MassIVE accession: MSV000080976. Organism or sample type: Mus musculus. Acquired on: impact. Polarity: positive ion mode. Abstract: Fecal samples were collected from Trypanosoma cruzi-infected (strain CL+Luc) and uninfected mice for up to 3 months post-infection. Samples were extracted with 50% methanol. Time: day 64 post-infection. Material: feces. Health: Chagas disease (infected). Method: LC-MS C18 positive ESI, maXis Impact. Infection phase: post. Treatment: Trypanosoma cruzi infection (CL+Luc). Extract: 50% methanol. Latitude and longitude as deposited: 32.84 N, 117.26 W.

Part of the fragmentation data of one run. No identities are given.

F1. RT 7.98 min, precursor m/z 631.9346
<peaks>
87.050,"18"
99.087,"21"
103.045,"46"
108.090,"21"
115.080,"30"
117.097,"100"
157.129,"35"
175.138,"87"
176.146,"16"
186.130,"24"
233.178,"40"
255.165,"15"
291.222,"19"
317.160,"21"
331.210,"20"
375.203,"42"
389.253,"30"
433.248,"27"
447.296,"19"
491.286,"28"
505.339,"17"
549.330,"20"
550.327,"15"
598.405,"20"
605.414,"56"
605.910,"45"
607.373,"33"
629.424,"25"
</peaks>

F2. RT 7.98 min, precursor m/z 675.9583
<peaks>
99.086,"11"
103.042,"17"
108.091,"7"
115.081,"10"
117.097,"38"
131.075,"12"
157.107,"7"
163.100,"7"
175.138,"50"
186.131,"8"
233.178,"18"
239.152,"8"
255.162,"10"
347.169,"17"
389.257,"9"
405.211,"20"
447.282,"11"
463.249,"21"
521.294,"20"
579.340,"10"
580.342,"8"
637.366,"12"
642.398,"8"
649.419,"9"
671.951,"13"
672.452,"100"
672.951,"40"
673.455,"19"
</peaks>

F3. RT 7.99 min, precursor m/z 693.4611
<peaks>
87.050,"2"
99.087,"1"
117.097,"6"
131.072,"4"
151.089,"2"
157.106,"2"
157.127,"3"
175.137,"4"
186.128,"2"
233.180,"2"
255.160,"2"
313.207,"2"
319.177,"3"
389.263,"2"
435.263,"2"
436.268,"2"
493.291,"2"
551.339,"2"
609.377,"2"
656.423,"5"
656.936,"2"
657.422,"2"
667.440,"2"
689.931,"5"
690.437,"6"
691.096,"1"
691.461,"9"
693.460,"100"
</peaks>

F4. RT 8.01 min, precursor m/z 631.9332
<peaks>
87.051,"46"
103.045,"50"
108.091,"25"
115.080,"32"
117.096,"100"
131.076,"29"
157.128,"38"
161.083,"39"
175.138,"52"
233.177,"47"
313.199,"31"
317.163,"56"
331.212,"28"
371.243,"38"
375.202,"67"
389.250,"35"
433.239,"86"
447.299,"26"
491.281,"46"
492.286,"24"
505.336,"30"
549.319,"54"
605.409,"48"
605.909,"32"
606.426,"27"
607.369,"55"
608.355,"24"
628.929,"28"
</peaks>

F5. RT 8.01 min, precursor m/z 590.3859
<peaks>
117.097,"4"
131.074,"7"
189.116,"2"
389.250,"3"
403.238,"2"
447.293,"2"
505.335,"2"
519.313,"2"
554.375,"41"
554.877,"29"
555.376,"12"
563.373,"4"
590.385,"100"
</peaks>

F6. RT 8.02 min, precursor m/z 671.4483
<peaks>
99.087,"4"
115.082,"3"
117.096,"10"
131.074,"4"
175.136,"3"
233.178,"3"
331.217,"2"
389.252,"3"
521.297,"2"
579.340,"2"
623.401,"4"
634.417,"8"
634.908,"8"
635.418,"4"
667.929,"8"
668.410,"4"
669.429,"3"
669.921,"2"
671.446,"100"
</peaks>

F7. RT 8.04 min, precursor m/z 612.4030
<peaks>
87.050,"2"
99.085,"2"
115.079,"1"
117.060,"2"
117.095,"2"
118.102,"1"
157.109,"2"
175.103,"1"
175.136,"2"
233.180,"1"
279.238,"2"
331.177,"3"
389.223,"1"
389.253,"2"
447.258,"2"
505.302,"2"
563.330,"1"
563.377,"1"
564.336,"1"
576.385,"1"
576.888,"2"
583.396,"5"
583.890,"2"
584.394,"2"
612.399,"100"
</peaks>

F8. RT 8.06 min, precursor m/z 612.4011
<peaks>
99.084,"1"
117.059,"2"
117.095,"3"
131.073,"1"
135.122,"1"
157.110,"1"
175.137,"2"
233.180,"1"
279.232,"1"
313.203,"1"
331.177,"1"
331.209,"1"
389.220,"2"
447.261,"2"
505.300,"1"
506.305,"1"
545.366,"1"
563.347,"2"
576.383,"1"
583.394,"4"
583.897,"3"
584.397,"2"
593.398,"1"
612.398,"100"
</peaks>

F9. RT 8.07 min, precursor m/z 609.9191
<peaks>
103.047,"19"
115.081,"27"
117.059,"51"
117.095,"98"
131.075,"23"
157.108,"31"
175.104,"20"
175.137,"73"
186.126,"28"
197.116,"21"
233.179,"19"
313.198,"28"
331.179,"40"
331.209,"31"
371.247,"28"
389.218,"62"
447.255,"49"
505.303,"41"
554.888,"20"
563.351,"50"
583.396,"100"
583.903,"92"
584.398,"35"
606.413,"38"
606.731,"26"
606.910,"33"
607.416,"17"
608.358,"17"
</peaks>

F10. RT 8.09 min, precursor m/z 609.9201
<peaks>
87.049,"15"
99.085,"27"
115.078,"16"
117.058,"40"
117.096,"100"
157.106,"22"
157.126,"31"
175.104,"16"
175.137,"72"
233.174,"26"
255.159,"35"
313.211,"25"
331.179,"33"
331.217,"19"
371.216,"16"
389.216,"32"
389.243,"39"
447.261,"42"
505.302,"35"
506.312,"15"
545.364,"15"
563.342,"75"
583.393,"75"
583.893,"51"
584.390,"23"
606.399,"31"
606.912,"27"
607.409,"26"
</peaks>

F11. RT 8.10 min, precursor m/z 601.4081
<peaks>
99.086,"3"
115.077,"4"
117.058,"7"
117.096,"14"
118.064,"3"
133.091,"4"
157.126,"3"
175.139,"7"
255.166,"3"
313.163,"3"
313.201,"3"
319.198,"27"
325.216,"14"
331.177,"7"
337.164,"6"
337.208,"100"
338.210,"25"
355.219,"9"
356.227,"4"
389.220,"11"
390.215,"4"
447.258,"11"
505.296,"10"
506.300,"3"
563.341,"7"
597.882,"5"
598.384,"3"
599.408,"8"
</peaks>

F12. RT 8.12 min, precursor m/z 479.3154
<peaks>
93.076,"10"
121.106,"8"
165.095,"55"
166.097,"10"
177.095,"8"
395.298,"14"
441.340,"9"
477.298,"25"
479.314,"100"
</peaks>

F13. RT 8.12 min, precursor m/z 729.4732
<peaks>
87.052,"2"
89.065,"1"
99.087,"2"
115.079,"1"
117.096,"8"
133.089,"1"
157.109,"3"
157.127,"3"
158.080,"1"
175.137,"5"
186.128,"2"
233.179,"3"
255.158,"1"
291.220,"2"
313.200,"3"
333.153,"1"
389.252,"4"
391.196,"2"
447.293,"2"
449.239,"2"
505.266,"1"
505.345,"2"
565.319,"2"
623.362,"3"
681.413,"2"
727.457,"1"
727.510,"2"
729.470,"100"
</peaks>

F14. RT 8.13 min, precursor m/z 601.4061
<peaks>
99.087,"7"
117.060,"14"
117.094,"12"
175.102,"5"
175.137,"17"
233.175,"5"
319.198,"32"
320.196,"8"
325.215,"16"
331.176,"8"
337.205,"100"
338.213,"25"
355.214,"15"
389.223,"14"
447.261,"17"
505.300,"12"
563.337,"15"
564.348,"6"
597.872,"5"
598.388,"6"
598.446,"7"
599.420,"22"
</peaks>

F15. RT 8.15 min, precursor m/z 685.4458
<peaks>
87.050,"1"
99.087,"1"
103.044,"1"
115.081,"1"
117.096,"6"
131.074,"1"
157.107,"2"
175.136,"5"
186.128,"2"
233.174,"1"
313.199,"2"
331.215,"1"
361.181,"1"
371.247,"1"
389.252,"2"
419.227,"2"
429.298,"1"
447.293,"2"
477.269,"2"
505.337,"1"
535.311,"2"
536.315,"1"
593.353,"2"
651.396,"2"
652.390,"1"
656.455,"1"
656.941,"2"
685.445,"100"
</peaks>

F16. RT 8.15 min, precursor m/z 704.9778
<peaks>
87.050,"22"
99.086,"23"
103.044,"34"
115.081,"25"
117.095,"100"
157.109,"29"
157.124,"26"
175.138,"85"
186.129,"26"
233.179,"34"
249.145,"20"
313.201,"19"
347.168,"30"
389.255,"37"
405.213,"24"
429.291,"24"
447.295,"34"
463.253,"42"
505.336,"21"
521.298,"48"
579.332,"29"
637.387,"29"
678.451,"34"
695.422,"33"
700.967,"20"
701.471,"85"
701.965,"38"
703.435,"19"
</peaks>

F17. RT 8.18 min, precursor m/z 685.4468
<peaks>
87.049,"1"
99.086,"1"
103.044,"3"
115.080,"1"
117.097,"4"
131.076,"1"
157.108,"2"
175.138,"3"
186.128,"2"
205.111,"1"
233.180,"2"
303.143,"1"
313.201,"1"
331.210,"1"
361.185,"2"
389.255,"3"
419.227,"4"
429.279,"1"
447.294,"2"
477.269,"2"
505.332,"2"
535.310,"3"
593.354,"1"
651.395,"2"
652.398,"1"
656.444,"1"
656.941,"1"
685.445,"100"
</peaks>

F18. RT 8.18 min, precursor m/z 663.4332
<peaks>
99.086,"1"
103.043,"1"
108.091,"1"
115.081,"1"
117.098,"4"
157.108,"1"
157.125,"1"
175.137,"3"
179.100,"1"
186.129,"1"
233.179,"2"
255.162,"1"
313.203,"1"
331.213,"1"
375.205,"2"
389.254,"2"
433.237,"3"
434.245,"1"
447.292,"1"
491.281,"2"
505.329,"1"
549.320,"2"
607.365,"2"
627.422,"1"
634.427,"2"
634.935,"1"
661.456,"2"
663.431,"100"
</peaks>

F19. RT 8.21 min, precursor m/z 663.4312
<peaks>
99.087,"1"
103.045,"1"
115.079,"1"
117.095,"4"
157.111,"1"
157.128,"1"
161.087,"1"
175.137,"3"
186.128,"1"
233.178,"2"
234.181,"1"
313.200,"1"
317.157,"1"
331.212,"1"
371.239,"1"
375.201,"2"
389.258,"1"
433.243,"3"
447.295,"1"
491.288,"2"
492.286,"1"
549.319,"2"
550.327,"1"
607.367,"1"
634.429,"1"
634.940,"1"
661.457,"2"
663.431,"100"
</peaks>

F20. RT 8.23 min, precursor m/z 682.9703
<peaks>
89.066,"5"
99.086,"9"
117.096,"20"
118.100,"5"
133.090,"7"
157.105,"5"
157.127,"7"
175.138,"25"
186.126,"9"
233.178,"7"
291.223,"7"
313.204,"5"
361.183,"5"
389.256,"10"
477.279,"5"
483.388,"5"
535.312,"9"
593.348,"8"
651.385,"6"
656.455,"6"
678.967,"9"
679.367,"5"
679.460,"100"
679.779,"5"
679.959,"44"
680.107,"6"
680.471,"18"
681.407,"6"
</peaks>

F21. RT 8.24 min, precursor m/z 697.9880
<peaks>
87.052,"28"
89.065,"44"
99.086,"30"
103.047,"21"
103.080,"23"
117.097,"100"
131.078,"69"
157.111,"30"
175.139,"76"
177.121,"39"
186.130,"26"
195.132,"27"
233.177,"69"
332.209,"24"
333.191,"31"
389.257,"23"
391.228,"25"
447.291,"26"
449.275,"44"
463.251,"29"
507.314,"26"
565.356,"38"
623.396,"43"
663.433,"73"
663.944,"28"
694.445,"24"
695.430,"38"
696.433,"89"
</peaks>

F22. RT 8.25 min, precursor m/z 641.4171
<peaks>
81.037,"1"
87.049,"1"
99.085,"2"
108.090,"1"
117.095,"7"
131.075,"1"
157.108,"1"
157.127,"1"
175.139,"3"
186.127,"2"
255.161,"1"
313.170,"1"
313.197,"2"
371.245,"1"
389.226,"2"
390.220,"1"
447.257,"3"
447.287,"3"
448.288,"1"
487.333,"1"
505.303,"1"
563.342,"2"
612.416,"5"
612.914,"2"
613.423,"1"
621.392,"2"
622.393,"1"
641.419,"100"
</peaks>

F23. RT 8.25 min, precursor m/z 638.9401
<peaks>
99.088,"21"
115.081,"45"
117.061,"41"
117.096,"93"
131.087,"22"
157.106,"35"
157.126,"40"
175.101,"46"
175.137,"100"
176.145,"21"
186.115,"24"
233.173,"24"
291.224,"21"
313.204,"33"
331.179,"34"
371.247,"23"
389.217,"58"
447.261,"35"
447.290,"33"
505.302,"61"
563.343,"32"
603.409,"26"
612.415,"100"
612.917,"54"
621.403,"39"
635.427,"32"
635.737,"27"
635.937,"21"
</peaks>

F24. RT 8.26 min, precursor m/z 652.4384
<peaks>
103.044,"31"
115.083,"36"
117.096,"71"
131.077,"28"
157.105,"32"
157.126,"35"
161.087,"30"
175.139,"55"
186.129,"24"
233.178,"36"
255.161,"31"
337.275,"100"
375.209,"34"
389.254,"23"
433.247,"23"
447.295,"28"
491.294,"24"
535.349,"26"
549.322,"33"
563.349,"23"
593.397,"27"
607.369,"47"
648.909,"27"
649.400,"82"
649.477,"42"
649.915,"54"
650.092,"32"
650.411,"50"
</peaks>

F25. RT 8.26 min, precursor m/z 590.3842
<peaks>
117.096,"12"
133.085,"4"
175.138,"8"
313.204,"6"
331.210,"4"
389.257,"8"
447.294,"4"
461.273,"4"
554.372,"28"
554.873,"28"
555.376,"10"
567.712,"4"
587.037,"8"
587.366,"9"
587.550,"4"
590.383,"100"
</peaks>

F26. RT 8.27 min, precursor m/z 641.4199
<peaks>
59.057,"1"
99.086,"1"
115.080,"1"
117.059,"2"
117.096,"5"
157.111,"2"
157.125,"1"
175.138,"2"
233.178,"2"
255.161,"1"
313.203,"1"
331.170,"1"
331.213,"1"
371.243,"1"
389.218,"3"
389.254,"2"
447.258,"3"
447.294,"2"
448.262,"1"
505.301,"2"
563.343,"2"
564.348,"1"
564.376,"1"
612.420,"4"
612.919,"3"
613.420,"2"
621.382,"2"
641.420,"100"
</peaks>

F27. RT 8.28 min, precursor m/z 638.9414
<peaks>
108.091,"15"
115.081,"19"
117.060,"35"
117.096,"74"
157.108,"25"
157.126,"23"
175.103,"17"
175.139,"46"
186.128,"24"
233.172,"19"
313.201,"33"
331.174,"14"
389.218,"35"
389.253,"46"
447.261,"48"
447.296,"32"
448.264,"22"
487.310,"15"
505.323,"29"
563.346,"42"
612.417,"100"
612.919,"58"
613.411,"20"
621.382,"52"
622.385,"15"
635.419,"40"
635.929,"23"
636.424,"15"
</peaks>

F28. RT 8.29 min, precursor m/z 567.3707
<peaks>
89.064,"5"
99.085,"5"
115.082,"6"
117.095,"4"
145.091,"6"
186.131,"4"
313.201,"7"
371.246,"5"
375.230,"6"
389.249,"9"
447.289,"7"
495.277,"8"
549.340,"4"
553.327,"5"
563.367,"4"
565.357,"5"
565.693,"5"
567.368,"100"
</peaks>

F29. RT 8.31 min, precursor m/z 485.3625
<peaks>
483.377,"11"
485.362,"100"
</peaks>

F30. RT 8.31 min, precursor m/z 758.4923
<peaks>
99.086,"2"
103.045,"3"
108.091,"1"
117.095,"5"
133.092,"1"
157.106,"2"
157.127,"3"
175.136,"5"
176.142,"1"
186.126,"3"
215.153,"1"
233.179,"2"
313.203,"2"
331.213,"1"
333.155,"3"
371.243,"1"
389.254,"2"
391.195,"2"
447.298,"3"
449.239,"2"
505.340,"2"
507.278,"2"
563.371,"1"
565.316,"2"
623.363,"3"
681.400,"2"
739.440,"2"
758.494,"100"
</peaks>

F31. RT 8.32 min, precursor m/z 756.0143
<peaks>
87.049,"11"
99.086,"26"
103.046,"18"
108.090,"12"
117.096,"77"
133.092,"14"
157.106,"20"
157.128,"20"
158.077,"26"
175.137,"72"
186.129,"27"
233.179,"36"
235.120,"15"
313.207,"15"
389.258,"18"
391.192,"13"
447.296,"26"
449.237,"16"
503.324,"10"
507.278,"17"
623.356,"18"
681.407,"25"
729.486,"11"
739.442,"28"
752.010,"27"
752.509,"100"
753.006,"35"
753.494,"14"
</peaks>

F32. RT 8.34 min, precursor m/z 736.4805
<peaks>
87.050,"2"
99.085,"2"
103.045,"2"
108.091,"1"
115.080,"1"
117.096,"8"
157.110,"2"
157.126,"4"
175.139,"5"
186.128,"2"
233.180,"4"
313.199,"2"
337.273,"1"
371.240,"1"
389.253,"3"
405.212,"2"
447.291,"3"
463.256,"2"
505.333,"2"
521.296,"2"
563.382,"2"
579.336,"3"
637.385,"2"
638.383,"1"
695.423,"4"
696.420,"2"
707.477,"1"
736.480,"100"
</peaks>

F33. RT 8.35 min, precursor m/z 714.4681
<peaks>
99.086,"2"
103.045,"2"
115.081,"2"
117.096,"4"
147.070,"1"
157.110,"2"
157.127,"2"
175.137,"3"
186.129,"2"
233.178,"2"
313.203,"3"
331.210,"1"
361.186,"2"
371.242,"1"
389.253,"2"
419.228,"2"
447.291,"2"
477.271,"3"
505.334,"2"
535.309,"2"
536.310,"1"
593.349,"2"
651.390,"3"
685.464,"2"
685.966,"1"
709.437,"3"
710.440,"1"
714.466,"100"
</peaks>

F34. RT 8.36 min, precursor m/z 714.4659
<peaks>
99.085,"1"
103.045,"2"
115.082,"1"
117.095,"4"
157.108,"2"
157.130,"1"
172.094,"2"
175.137,"4"
186.129,"3"
205.113,"1"
233.179,"2"
291.223,"1"
313.202,"2"
331.212,"1"
361.188,"2"
389.253,"3"
419.226,"2"
447.292,"1"
477.268,"2"
505.336,"1"
535.316,"2"
563.371,"1"
593.353,"2"
651.393,"3"
685.970,"1"
709.433,"3"
710.435,"1"
714.468,"100"
</peaks>

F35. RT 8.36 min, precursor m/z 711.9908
<peaks>
87.049,"17"
103.044,"28"
115.082,"23"
117.097,"100"
131.075,"16"
147.068,"18"
157.108,"34"
157.126,"23"
175.138,"53"
186.128,"19"
205.111,"20"
233.178,"37"
303.149,"15"
313.202,"22"
331.209,"16"
361.189,"21"
389.254,"30"
419.225,"25"
447.293,"26"
477.265,"25"
505.335,"14"
535.315,"37"
593.356,"30"
651.391,"24"
685.464,"14"
685.969,"12"
708.467,"33"
709.440,"32"
</peaks>

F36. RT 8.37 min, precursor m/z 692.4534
<peaks>
99.084,"1"
103.045,"2"
115.079,"1"
117.095,"4"
157.109,"2"
157.128,"2"
161.085,"1"
175.138,"3"
186.130,"1"
215.150,"1"
233.176,"2"
313.201,"2"
331.211,"1"
375.202,"2"
389.256,"3"
390.256,"1"
433.245,"3"
447.298,"2"
491.286,"3"
505.336,"2"
549.327,"3"
607.368,"3"
656.433,"1"
663.459,"1"
665.397,"2"
666.418,"1"
689.454,"1"
692.454,"100"
</peaks>

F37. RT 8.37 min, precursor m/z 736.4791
<peaks>
81.036,"1"
87.049,"2"
99.084,"2"
103.043,"2"
115.079,"2"
117.096,"7"
118.099,"2"
133.091,"2"
157.109,"5"
175.139,"6"
186.129,"3"
233.179,"4"
255.160,"2"
313.201,"2"
371.243,"2"
389.251,"5"
405.211,"4"
447.292,"4"
463.248,"2"
467.312,"2"
505.336,"4"
521.296,"3"
563.377,"2"
579.341,"2"
637.384,"3"
667.433,"2"
695.412,"2"
736.481,"100"
</peaks>

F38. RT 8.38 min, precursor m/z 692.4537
<peaks>
87.050,"1"
99.086,"1"
103.044,"3"
117.096,"4"
157.108,"2"
157.129,"1"
175.137,"4"
186.130,"2"
233.178,"2"
313.200,"2"
317.159,"1"
331.212,"2"
371.246,"1"
375.203,"3"
389.257,"2"
433.242,"3"
434.248,"1"
447.294,"2"
491.284,"3"
505.336,"1"
549.325,"2"
607.365,"2"
608.376,"1"
663.449,"2"
663.951,"1"
665.408,"3"
666.421,"1"
692.453,"100"
</peaks>

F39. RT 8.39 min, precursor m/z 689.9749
<peaks>
87.051,"46"
99.087,"30"
103.044,"50"
115.081,"43"
117.096,"95"
157.111,"44"
161.085,"28"
166.132,"27"
175.139,"100"
186.128,"27"
233.179,"63"
313.204,"38"
331.212,"27"
375.203,"41"
389.251,"36"
433.241,"67"
447.295,"53"
491.284,"52"
505.344,"27"
549.325,"68"
607.370,"74"
608.372,"29"
663.455,"50"
663.956,"41"
664.449,"21"
665.406,"52"
666.417,"32"
686.466,"31"
</peaks>

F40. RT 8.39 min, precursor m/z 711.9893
<peaks>
87.050,"17"
103.047,"23"
115.082,"17"
117.096,"64"
147.071,"21"
157.106,"33"
157.128,"20"
175.138,"50"
186.126,"22"
233.178,"43"
313.199,"17"
361.185,"21"
389.252,"23"
419.226,"29"
447.282,"20"
477.268,"31"
505.336,"25"
535.314,"35"
593.356,"26"
651.391,"33"
685.972,"17"
708.479,"100"
708.788,"58"
708.980,"46"
709.123,"59"
709.464,"43"
709.794,"26"
710.447,"24"
</peaks>

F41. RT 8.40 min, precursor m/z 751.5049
<peaks>
89.065,"2"
99.085,"3"
115.081,"2"
117.095,"10"
133.093,"2"
151.089,"3"
157.109,"3"
157.129,"2"
175.137,"5"
186.129,"3"
215.148,"2"
233.177,"2"
313.201,"2"
319.171,"2"
377.218,"3"
389.256,"5"
447.293,"4"
493.301,"4"
505.333,"4"
551.350,"3"
609.381,"2"
667.422,"3"
668.431,"2"
725.461,"4"
747.978,"3"
748.484,"3"
749.500,"2"
751.504,"100"
</peaks>

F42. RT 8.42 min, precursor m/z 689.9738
<peaks>
81.038,"19"
99.086,"24"
103.043,"41"
108.091,"23"
115.081,"27"
117.096,"100"
133.091,"18"
157.125,"26"
161.086,"22"
175.137,"83"
177.120,"20"
186.130,"22"
233.178,"30"
313.199,"28"
331.212,"21"
375.202,"33"
389.256,"31"
433.243,"42"
447.295,"27"
491.283,"33"
505.335,"28"
549.323,"36"
607.371,"35"
663.448,"46"
665.414,"24"
686.468,"62"
686.963,"23"
687.456,"26"
</peaks>

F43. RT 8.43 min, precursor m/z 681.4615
<peaks>
87.050,"17"
99.087,"17"
103.044,"22"
108.092,"25"
115.081,"36"
117.094,"61"
157.127,"40"
161.085,"25"
175.138,"48"
233.173,"18"
291.224,"19"
375.203,"31"
433.239,"29"
447.293,"19"
491.280,"25"
505.337,"18"
535.340,"15"
549.325,"23"
607.365,"33"
608.374,"15"
641.921,"16"
665.409,"26"
677.924,"14"
678.447,"64"
678.924,"20"
679.343,"15"
679.440,"82"
679.769,"100"
</peaks>

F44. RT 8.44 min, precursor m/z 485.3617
<peaks>
482.365,"5"
485.364,"100"
</peaks>

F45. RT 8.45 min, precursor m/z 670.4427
<peaks>
99.086,"1"
117.061,"3"
117.096,"6"
157.107,"2"
157.128,"2"
175.102,"2"
175.137,"3"
186.131,"1"
233.180,"3"
255.161,"1"
313.202,"2"
331.181,"1"
331.212,"1"
371.205,"1"
371.245,"1"
389.218,"3"
389.254,"3"
447.267,"3"
505.298,"2"
505.334,"2"
563.343,"2"
564.348,"1"
621.386,"2"
622.386,"1"
641.438,"3"
641.940,"1"
642.446,"1"
670.441,"100"
</peaks>

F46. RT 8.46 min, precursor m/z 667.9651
<peaks>
108.093,"26"
115.081,"15"
117.059,"27"
117.096,"98"
157.126,"38"
175.103,"18"
175.137,"59"
186.109,"14"
186.127,"19"
233.178,"36"
313.202,"27"
331.173,"15"
371.237,"26"
389.213,"22"
389.252,"32"
447.257,"43"
447.302,"28"
505.293,"20"
563.342,"32"
564.346,"14"
621.383,"29"
641.438,"38"
641.947,"30"
664.448,"18"
664.764,"94"
665.103,"100"
665.434,"56"
665.765,"31"
</peaks>

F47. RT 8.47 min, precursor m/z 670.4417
<peaks>
81.037,"1"
87.050,"1"
99.086,"2"
115.080,"1"
117.060,"3"
117.096,"6"
157.109,"3"
175.104,"1"
175.137,"4"
186.126,"2"
233.177,"1"
313.202,"1"
331.177,"2"
331.215,"1"
389.217,"3"
389.257,"2"
447.256,"2"
447.292,"3"
505.299,"2"
505.338,"2"
506.308,"1"
563.345,"2"
621.384,"2"
622.396,"1"
641.438,"4"
641.938,"3"
642.436,"2"
670.440,"100"
</peaks>

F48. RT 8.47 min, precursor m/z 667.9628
<peaks>
99.083,"12"
115.080,"10"
117.060,"17"
117.096,"49"
157.127,"19"
175.137,"36"
186.129,"22"
233.179,"35"
313.209,"11"
331.177,"12"
389.218,"40"
389.252,"20"
429.284,"11"
447.256,"26"
447.300,"18"
505.302,"20"
505.341,"22"
563.341,"25"
564.344,"12"
621.377,"23"
641.436,"31"
641.938,"21"
664.459,"27"
664.770,"65"
664.945,"20"
665.100,"100"
665.433,"76"
665.770,"21"
</peaks>

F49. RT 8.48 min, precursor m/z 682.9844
<peaks>
89.066,"12"
99.086,"15"
115.080,"18"
117.097,"37"
157.108,"17"
157.128,"16"
175.137,"27"
177.120,"10"
233.179,"19"
361.222,"20"
371.245,"17"
389.254,"22"
419.264,"10"
447.291,"12"
477.303,"12"
505.339,"18"
535.352,"11"
593.377,"14"
594.392,"10"
607.365,"10"
651.428,"18"
665.410,"12"
679.440,"73"
679.778,"91"
680.107,"89"
680.447,"30"
680.784,"18"
681.433,"100"
</peaks>

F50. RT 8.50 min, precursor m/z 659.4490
<peaks>
87.049,"25"
89.066,"30"
99.084,"51"
108.091,"29"
115.080,"28"
117.062,"67"
117.097,"100"
133.091,"50"
157.127,"49"
175.100,"25"
175.137,"91"
177.118,"40"
233.179,"50"
313.188,"24"
371.250,"32"
375.234,"33"
389.214,"74"
389.253,"58"
447.261,"81"
491.319,"26"
505.299,"77"
505.339,"52"
506.307,"29"
563.349,"53"
607.401,"32"
621.408,"57"
656.426,"29"
657.465,"35"
</peaks>

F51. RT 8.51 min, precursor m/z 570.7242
<peaks>
117.096,"96"
133.091,"31"
175.137,"44"
300.291,"27"
313.207,"34"
331.209,"81"
389.246,"79"
393.205,"46"
411.748,"24"
440.274,"28"
447.295,"100"
451.254,"31"
498.307,"31"
505.332,"48"
509.295,"42"
527.325,"32"
563.380,"38"
567.338,"54"
567.861,"29"
568.347,"30"
</peaks>
